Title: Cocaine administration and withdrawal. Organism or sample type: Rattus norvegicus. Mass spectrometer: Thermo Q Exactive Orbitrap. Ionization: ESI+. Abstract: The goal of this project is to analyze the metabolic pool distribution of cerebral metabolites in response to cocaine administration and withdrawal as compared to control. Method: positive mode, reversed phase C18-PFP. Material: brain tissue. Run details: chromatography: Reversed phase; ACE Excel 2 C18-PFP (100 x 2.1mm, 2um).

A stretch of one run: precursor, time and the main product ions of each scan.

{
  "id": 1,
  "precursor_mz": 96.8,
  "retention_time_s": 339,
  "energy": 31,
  "m_z": [55.2,68.2,69.2,79.2],
  "i": [0.68,0.17,1.00,0.14]
}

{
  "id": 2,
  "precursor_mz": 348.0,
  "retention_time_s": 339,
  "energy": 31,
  "m_z": [135.2,149.2,175.2,185.2,191.0,202.2,203.2,223.0,251.2,261.2,263.1,265.0,271.0,273.1,275.1,277.2,283.1,287.0,288.9,291.1,297.3,299.4,301.2,303.2,305.2,313.4,315.2,316.2,319.3,320.1,321.1,329.2,330.3,331.1,333.2,343.2],
  "i": [0.03,0.03,0.03,0.04,0.03,0.04,0.03,0.11,0.03,0.03,0.03,0.04,0.04,0.04,0.03,0.05,0.03,0.03,0.04,0.09,0.05,0.04,0.04,0.05,0.05,0.04,0.11,0.05,0.07,0.03,0.07,0.22,0.24,1.00,0.05,0.07]
}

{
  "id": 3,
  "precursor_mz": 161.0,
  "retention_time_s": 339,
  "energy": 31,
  "m_z": [101.0,115.1,117.1,118.1,128.0,129.0,133.1,142.1,143.1,144.1],
  "i": [0.01,0.01,0.06,0.01,0.05,1.00,0.03,0.02,0.05,0.03]
}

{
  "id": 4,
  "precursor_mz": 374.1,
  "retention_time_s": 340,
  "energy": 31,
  "m_z": [133.1,135.1,209.0,210.1,214.1,227.2,233.2,235.3,265.4,267.4,269.7,271.1,281.4,293.3,299.3,305.2,313.1,323.4,324.1,327.1,329.0,329.9,331.5,332.3,339.2,341.2,342.2,343.3,345.2,346.1,355.2,356.1,357.2,358.2,365.0,374.2],
  "i": [0.08,0.10,0.09,0.18,0.12,0.11,0.13,0.12,0.09,0.10,0.08,0.17,0.21,0.09,0.12,0.18,0.41,0.17,0.08,0.19,0.12,0.10,0.12,0.09,0.38,0.78,0.27,0.25,0.18,0.22,0.69,0.37,1.00,0.09,0.09,0.10]
}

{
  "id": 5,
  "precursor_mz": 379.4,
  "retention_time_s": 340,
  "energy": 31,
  "m_z": [131.2,143.0,144.4,145.1,151.3,157.2,161.1,165.0,189.3,195.3,214.3,216.4,217.1,266.0,277.3,287.4,288.9,290.0,297.2,303.5,308.5,310.5,316.8,319.3,322.4,323.3,332.3,343.0,346.3,347.2,348.3,359.2,360.9,362.0,363.1,370.8],
  "i": [0.01,0.02,0.03,0.10,0.01,0.01,0.02,0.01,0.01,0.01,0.02,0.11,0.03,0.01,0.02,0.01,0.23,0.02,0.02,0.02,0.03,0.02,0.01,0.05,0.01,0.01,0.02,0.02,0.16,0.09,0.02,0.03,1.00,0.16,0.02,0.05]
}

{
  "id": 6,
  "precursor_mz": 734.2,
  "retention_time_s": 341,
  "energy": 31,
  "m_z": [321.6,347.1,349.2,365.3,438.2,448.2,485.3,545.3,577.6,601.3,602.5,627.0,632.4,645.5,659.3,661.0,669.5,670.5,672.9,673.6,675.0,679.9,683.2,687.6,689.6,692.6,699.9,700.6,701.6,702.5,703.6,714.5,715.2,715.9,716.9,733.9],
  "i": [0.29,0.20,0.21,0.29,0.26,0.22,0.22,0.20,0.38,0.29,0.24,0.21,0.21,0.40,0.31,0.22,0.33,0.80,0.55,0.45,0.24,0.21,0.26,0.32,0.22,0.21,0.23,0.42,1.00,0.57,0.47,0.42,0.67,0.83,0.58,0.23]
}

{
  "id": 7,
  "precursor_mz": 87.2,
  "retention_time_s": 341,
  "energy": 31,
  "m_z": [55.1,56.3,57.2,59.1,69.1],
  "i": [1.00,0.01,0.06,0.02,0.73]
}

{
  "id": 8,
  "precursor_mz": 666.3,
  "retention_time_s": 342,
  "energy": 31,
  "m_z": [283.2,286.9,319.3,383.4,384.5,385.4,386.4,405.3,453.3,485.2,486.3,491.4,493.4,537.3,552.2,553.3,603.6,604.5,605.4,606.2,607.0,608.4,609.4,615.7,620.6,622.4,629.6,633.4,634.4,635.5,642.1,645.0,647.4,648.7,649.7,653.1],
  "i": [0.07,0.08,0.17,0.07,0.08,0.08,0.08,0.06,0.09,0.25,0.11,0.15,0.10,0.08,0.06,0.11,0.08,0.13,0.07,0.07,0.07,0.08,0.16,0.06,0.07,0.06,0.12,0.72,0.28,0.18,0.06,0.07,1.00,0.46,0.08,0.07]
}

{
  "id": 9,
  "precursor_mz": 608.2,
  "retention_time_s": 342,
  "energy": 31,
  "m_z": [265.3,295.2,311.2,321.1,326.3,327.3,335.2,339.3,340.5,341.4,353.2,436.8,449.4,463.0,519.6,535.3,547.3,549.3,551.0,557.3,558.2,559.5,561.3,563.3,571.8,572.5,574.4,575.4,576.4,577.6,588.5,589.4,590.3,591.2,596.7,598.3],
  "i": [0.03,0.02,0.02,0.02,0.02,0.11,0.03,0.04,0.06,0.03,0.03,0.03,0.03,0.04,0.02,0.03,0.05,0.02,0.05,0.06,0.06,0.03,0.03,0.05,0.07,0.08,0.03,0.29,0.03,0.14,0.11,0.40,1.00,0.15,0.02,0.03]
}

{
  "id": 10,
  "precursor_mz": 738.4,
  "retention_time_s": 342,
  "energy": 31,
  "m_z": [216.6,288.9,359.7,360.4,361.0,429.6,430.9,432.2,433.0,502.7,504.0,504.9,574.4,575.5,576.4,577.1,647.7,648.9,695.3,705.7,707.6,717.6,718.7,719.7,721.1,736.8],
  "i": [0.03,0.95,0.04,0.08,0.29,0.02,0.02,0.12,0.39,0.02,0.09,0.37,0.01,0.03,0.10,0.16,0.03,0.19,0.03,0.01,0.01,0.01,0.01,0.02,1.00,0.02]
}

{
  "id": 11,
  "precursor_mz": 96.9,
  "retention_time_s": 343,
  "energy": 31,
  "m_z": [67.1,69.2,79.4],
  "i": [0.18,1.00,0.55]
}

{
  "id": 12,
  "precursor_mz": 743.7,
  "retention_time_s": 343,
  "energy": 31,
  "m_z": [289.2,290.1,291.2,314.0,360.7,375.5,376.5,434.2,435.2,436.0,463.5,475.1,506.5,507.4,540.0,570.5,579.9,589.3,596.6,602.2,602.8,615.4,629.4,652.5,661.7,671.4,683.3,690.9,693.4,698.4,706.8,707.8,710.5,711.8,712.6,725.0],
  "i": [0.18,0.16,0.13,0.12,0.15,0.10,0.11,0.21,0.10,0.16,0.15,0.13,0.15,0.17,0.17,0.10,0.30,0.13,0.12,0.17,0.24,0.10,0.11,0.12,0.10,0.24,0.16,0.25,0.14,0.22,0.18,0.13,0.11,0.12,0.16,1.00]
}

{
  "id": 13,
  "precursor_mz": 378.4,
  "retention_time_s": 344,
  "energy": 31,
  "m_z": [145.0,181.3,195.2,196.9,216.6,222.7,225.3,251.2,261.1,264.1,265.2,283.2,289.1,294.2,295.1,303.3,305.2,307.3,310.8,319.3,321.4,323.3,331.5,333.2,334.5,335.2,345.2,346.2,347.3,348.2,348.9,349.9,351.2,359.3,360.5,361.2],
  "i": [0.13,0.29,0.06,0.08,0.39,0.07,0.19,0.07,0.16,0.07,0.14,0.06,0.15,0.15,0.06,0.07,0.12,0.06,0.08,0.19,0.07,0.10,0.09,0.17,0.06,0.13,0.30,0.24,1.00,0.13,0.14,0.06,0.10,0.27,0.26,0.77]
}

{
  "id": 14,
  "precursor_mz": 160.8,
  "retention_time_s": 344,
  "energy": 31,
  "m_z": [101.1,114.1,115.1,117.1,118.2,119.1,128.1,129.0,132.1,133.1,142.1,143.0,144.1],
  "i": [0.01,0.02,0.02,0.08,0.02,0.01,0.11,1.00,0.02,0.03,0.05,0.11,0.03]
}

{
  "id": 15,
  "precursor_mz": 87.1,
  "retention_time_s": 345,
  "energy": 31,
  "m_z": [55.1,57.2,69.2,87.1],
  "i": [1.00,0.10,0.64,0.02]
}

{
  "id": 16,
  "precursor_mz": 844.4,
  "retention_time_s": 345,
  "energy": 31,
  "m_z": [261.3,285.4,311.2,317.4,525.6,545.4,547.5,549.4,571.4,573.5,575.6,599.6,601.5,743.5,809.6,825.3,826.3,827.6],
  "i": [0.01,0.02,0.01,0.01,0.01,0.08,0.49,0.07,0.05,0.17,0.03,0.51,0.04,0.01,0.11,0.02,0.01,1.00]
}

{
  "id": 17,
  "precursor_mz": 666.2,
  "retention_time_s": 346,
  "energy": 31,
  "m_z": [283.3,289.0,311.2,327.2,329.2,338.3,345.2,353.2,370.3,381.4,409.2,463.7,485.2,503.5,505.2,507.6,516.0,532.7,553.5,591.8,602.8,603.6,604.8,605.5,609.3,619.6,622.4,632.8,633.4,634.5,635.4,647.4,648.6,649.4,650.6,654.2],
  "i": [0.15,0.18,0.13,0.13,0.12,0.11,0.14,0.15,0.18,0.15,0.22,0.10,0.86,0.11,0.17,0.15,0.13,0.10,0.12,0.16,0.12,0.37,0.16,0.36,0.36,0.14,0.13,0.11,0.56,0.61,0.21,1.00,0.60,0.18,0.10,0.13]
}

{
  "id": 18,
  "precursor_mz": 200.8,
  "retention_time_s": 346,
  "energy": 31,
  "m_z": [84.2,101.1,111.1,112.0,113.1,129.1,131.2,137.0,139.0,141.2,141.9,143.2,145.2,152.2,153.2,154.1,155.1,156.1,157.2,158.2,159.1,164.2,165.1,167.1,168.0,169.0,170.0,171.1,172.1,173.1,174.2,180.2,182.2,183.1,184.1,187.0],
  "i": [0.03,0.03,0.04,0.04,0.03,0.07,0.03,0.05,0.04,0.12,0.03,1.00,0.05,0.03,0.04,0.76,0.11,0.05,0.07,0.06,0.12,0.07,0.06,0.03,0.35,0.93,0.06,0.07,0.06,0.13,0.05,0.03,0.37,0.61,0.08,0.04]
}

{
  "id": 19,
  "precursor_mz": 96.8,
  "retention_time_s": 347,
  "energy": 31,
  "m_z": [69.3,79.0],
  "i": [1.00,0.53]
}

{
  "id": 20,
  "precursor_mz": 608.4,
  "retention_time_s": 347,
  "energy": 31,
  "m_z": [265.3,295.2,298.1,307.2,309.3,321.4,339.5,340.4,351.4,423.5,461.4,463.4,479.7,505.4,519.5,533.9,547.4,548.9,551.2,557.4,558.5,559.4,561.3,562.5,574.7,575.4,576.3,577.3,587.1,589.5,590.4,591.2,592.0,606.5,608.7],
  "i": [0.02,0.02,0.01,0.01,0.01,0.01,0.04,0.03,0.01,0.01,0.01,0.02,0.01,0.01,0.01,0.01,0.01,0.03,0.02,0.04,0.06,0.14,0.01,0.01,0.02,0.07,0.04,0.03,0.01,0.18,0.70,1.00,0.01,0.01,0.01]
}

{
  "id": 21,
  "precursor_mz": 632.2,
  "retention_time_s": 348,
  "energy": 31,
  "m_z": [249.1,263.1,264.4,303.2,307.2,309.1,311.3,341.4,342.5,361.3,393.3,394.4,395.3,409.8,410.6,412.2,413.1,556.6,557.5,558.5,571.1,573.3,585.0,587.0,588.8,597.6,599.4,600.5,601.6,612.3,613.5,614.6,615.6,617.3,618.5,630.6],
  "i": [0.10,0.12,0.10,0.04,0.06,0.05,0.12,0.15,0.06,0.06,0.62,0.23,0.87,0.05,0.17,0.09,0.06,0.05,0.07,0.05,0.08,0.09,0.06,0.04,0.05,0.09,1.00,0.37,0.11,0.10,0.35,0.21,0.10,0.10,0.08,0.08]
}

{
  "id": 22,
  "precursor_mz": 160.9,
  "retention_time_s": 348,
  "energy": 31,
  "m_z": [101.1,114.0,117.1,118.1,119.2,128.0,129.0,133.1,142.1,143.0,144.1],
  "i": [0.01,0.02,0.07,0.01,0.01,0.07,1.00,0.03,0.03,0.09,0.02]
}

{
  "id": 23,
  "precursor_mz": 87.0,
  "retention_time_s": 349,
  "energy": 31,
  "m_z": [55.1,57.1,58.9,69.1,87.0],
  "i": [1.00,0.08,0.01,0.74,0.02]
}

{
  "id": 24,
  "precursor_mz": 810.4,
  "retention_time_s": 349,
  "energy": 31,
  "m_z": [287.5,288.9,360.5,361.1,431.7,432.3,433.0,490.4,503.5,504.9,535.7,537.4,551.3,552.3,553.5,565.6,575.5,576.1,577.0,648.1,649.0,719.8,721.0,739.5,748.8,749.5,750.6,751.4,755.5,773.3,776.6,777.4,779.4,790.8,791.8,793.0],
  "i": [0.02,1.00,0.20,0.26,0.06,0.04,0.59,0.02,0.05,0.47,0.02,0.02,0.08,0.11,0.03,0.02,0.03,0.06,0.28,0.03,0.19,0.04,0.14,0.02,0.06,0.13,0.05,0.16,0.02,0.03,0.05,0.05,0.02,0.02,0.08,0.90]
}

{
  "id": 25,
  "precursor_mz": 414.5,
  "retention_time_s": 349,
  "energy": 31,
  "m_z": [157.1,171.0,189.0,295.3,296.3,297.1,301.1,302.2,305.2,313.2,321.3,322.6,325.3,327.0,329.2,331.2,339.6,341.1,354.1,355.2,357.4,367.2,369.3,371.3,379.1,381.2,382.3,383.3,385.1,389.3,395.3,396.2,397.3,399.8,405.1,414.4],
  "i": [0.01,0.11,0.11,0.04,0.01,0.02,1.00,0.16,0.06,0.01,0.06,0.03,0.01,0.01,0.02,0.01,0.02,0.03,0.02,0.01,0.01,0.03,0.04,0.08,0.01,0.08,0.04,0.03,0.02,0.01,0.05,0.03,0.05,0.01,0.01,0.02]
}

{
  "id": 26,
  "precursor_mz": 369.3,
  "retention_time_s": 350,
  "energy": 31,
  "m_z": [119.2,121.1,133.2,135.1,147.2,149.2,159.1,161.2,163.2,175.2,189.1,201.2,203.2,205.2,215.2,217.3,219.2,229.3,233.2,243.3,245.3,247.3,257.2,259.2,261.3,271.3,273.3,285.3,287.2,299.3,313.3,322.2,336.1,337.1,338.2,339.3],
  "i": [0.13,0.13,0.12,0.39,0.44,0.34,0.12,0.40,0.25,0.42,0.51,0.17,0.42,0.18,0.49,0.16,0.18,0.31,0.37,0.87,0.19,0.19,0.47,0.61,0.11,0.13,0.38,0.13,0.44,0.18,0.17,0.22,1.00,0.33,0.24,0.14]
}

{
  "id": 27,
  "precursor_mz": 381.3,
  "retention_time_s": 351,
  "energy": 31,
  "m_z": [147.2,167.2,191.0,192.0,207.3,211.2,227.3,227.9,239.1,269.1,277.3,286.3,290.4,296.3,305.4,306.5,310.4,311.3,313.2,320.5,325.4,333.6,335.2,337.4,339.2,340.2,345.3,348.3,349.2,350.1,353.6,362.1,363.1,364.0,371.7,381.6],
  "i": [0.08,0.09,0.11,0.08,0.13,0.07,0.22,0.13,0.11,0.12,0.12,0.11,0.11,0.09,0.10,0.09,0.07,0.15,0.15,0.30,0.09,0.17,0.46,0.34,0.97,0.09,0.41,0.64,1.00,0.13,0.09,0.45,0.54,0.10,0.08,0.20]
}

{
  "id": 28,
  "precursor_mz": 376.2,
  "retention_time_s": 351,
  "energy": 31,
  "m_z": [265.3,345.2,359.1],
  "i": [0.01,0.01,1.00]
}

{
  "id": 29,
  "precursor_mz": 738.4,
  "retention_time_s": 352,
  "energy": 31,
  "m_z": [314.0,367.3,427.2,441.3,455.2,459.6,473.2,483.2,548.1,568.4,577.0,591.3,594.0,597.3,609.8,620.7,649.4,666.2,673.9,674.5,675.4,678.4,679.6,693.8,695.5,701.8,703.2,705.4,706.5,709.2,716.9,718.7,719.4,720.5,721.2,738.7],
  "i": [0.19,0.12,0.15,0.19,0.38,0.15,0.27,0.15,0.13,0.15,0.15,0.49,0.21,0.19,0.12,0.12,0.20,0.13,0.20,0.33,0.19,0.29,0.22,0.31,0.49,0.32,0.15,0.70,0.47,0.22,0.21,0.26,1.00,0.23,0.21,0.13]
}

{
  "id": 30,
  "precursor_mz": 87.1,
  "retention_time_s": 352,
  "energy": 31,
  "m_z": [55.1,57.2,59.1,69.1],
  "i": [1.00,0.09,0.02,0.51]
}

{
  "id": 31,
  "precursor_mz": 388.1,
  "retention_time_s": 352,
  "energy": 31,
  "m_z": [131.2,172.2,243.7,253.3,296.4,297.5,311.0,312.4,313.3,314.3,325.7,327.0,328.1,329.2,337.2,339.2,341.2,343.2,344.2,345.1,351.7,353.2,355.1,356.2,357.2,358.9,360.1,361.1,369.1,370.5,371.2,372.1,373.0,377.7,379.2,382.8],
  "i": [0.07,0.10,0.10,0.06,0.23,0.09,0.07,0.06,0.10,0.09,0.09,0.35,0.12,0.14,0.11,0.15,0.19,0.23,0.07,0.14,0.06,0.06,0.22,0.34,0.23,0.67,0.15,0.13,0.31,0.58,1.00,0.08,0.12,0.06,0.08,0.07]
}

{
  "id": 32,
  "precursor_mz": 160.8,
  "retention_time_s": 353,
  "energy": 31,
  "m_z": [101.0,117.0,118.1,129.0,142.1,143.1,144.2],
  "i": [0.01,0.04,0.02,1.00,0.02,0.07,0.02]
}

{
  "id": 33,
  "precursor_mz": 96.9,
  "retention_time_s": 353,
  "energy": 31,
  "m_z": [55.2,69.1,79.3],
  "i": [1.00,0.70,0.70]
}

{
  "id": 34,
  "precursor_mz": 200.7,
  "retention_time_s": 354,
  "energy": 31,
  "m_z": [84.3,88.2,100.3,101.2,109.0,111.0,112.1,125.2,127.1,129.0,130.2,137.1,140.4,141.1,143.2,154.1,155.0,156.0,157.0,158.1,159.1,164.1,165.1,167.0,168.1,169.1,169.9,171.1,172.2,173.2,174.0,182.2,183.1,184.0,186.2,193.3],
  "i": [0.02,0.02,0.02,0.02,0.02,0.07,0.05,0.04,0.02,0.06,0.02,0.02,0.03,0.04,1.00,0.58,0.05,0.02,0.09,0.07,0.04,0.04,0.05,0.02,0.27,0.94,0.02,0.04,0.05,0.11,0.02,0.28,0.59,0.07,0.04,0.02]
}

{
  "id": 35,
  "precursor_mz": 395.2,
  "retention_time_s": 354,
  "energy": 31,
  "m_z": [152.2,153.1,204.2,225.3,263.9,264.9,281.1,282.1,283.2,308.0,308.7,318.3,323.5,332.3,334.3,348.4,349.2,350.4,362.3,363.2,364.3,376.3,377.3,378.6],
  "i": [0.05,1.00,0.01,0.01,0.10,0.32,0.01,0.01,0.01,0.03,0.01,0.02,0.02,0.02,0.01,0.01,0.03,0.01,0.05,0.06,0.03,0.02,0.04,0.02]
}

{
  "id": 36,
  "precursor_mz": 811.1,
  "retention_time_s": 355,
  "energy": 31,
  "m_z": [417.3],
  "i": [1.00]
}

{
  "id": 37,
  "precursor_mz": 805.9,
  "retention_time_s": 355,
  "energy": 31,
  "m_z": [340.7,353.6,477.1,495.8,498.8,527.5,536.5,569.2,576.5,583.4,595.4,643.4,672.8,674.0,675.9,699.1,715.6,740.8,744.9,745.7,755.3,759.0,761.5,766.7,772.3,773.2,774.7,779.7,785.9,786.6,788.0,789.0,793.2,795.5,796.8,805.8],
  "i": [0.28,0.30,0.24,0.29,0.21,0.27,0.32,0.62,0.29,0.36,0.30,0.35,0.27,0.41,0.33,0.30,0.31,0.37,0.81,0.42,0.22,0.53,0.24,0.46,0.31,0.62,0.23,0.29,0.65,0.64,1.00,0.28,0.26,0.49,0.97,0.63]
}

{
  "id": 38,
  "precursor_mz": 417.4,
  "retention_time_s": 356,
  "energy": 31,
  "m_z": [175.1,217.2,228.3,297.2,305.2,306.2,398.2],
  "i": [0.06,0.03,0.04,0.01,1.00,0.24,0.01]
}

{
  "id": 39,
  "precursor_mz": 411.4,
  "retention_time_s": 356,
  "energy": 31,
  "m_z": [125.1,142.0,155.2,197.1,265.8,282.8,285.2,295.4,304.8,311.9,322.7,327.9,330.6,335.6,337.5,338.4,349.4,352.2,353.2,364.4,366.7,370.4,375.6,377.3,378.4,380.7,381.4,382.0,382.9,384.4,390.0,391.6,393.4,394.6,395.3,396.8],
  "i": [0.16,0.14,0.51,0.21,0.26,0.14,0.41,0.48,0.33,0.58,0.24,0.19,0.31,0.15,1.00,0.18,0.31,0.17,0.58,0.97,0.81,0.13,0.15,0.28,0.47,0.28,0.53,0.30,0.24,0.14,0.76,0.13,0.45,0.25,0.13,0.13]
}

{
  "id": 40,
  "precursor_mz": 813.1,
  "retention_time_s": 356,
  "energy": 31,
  "m_z": [417.3,418.3],
  "i": [1.00,0.13]
}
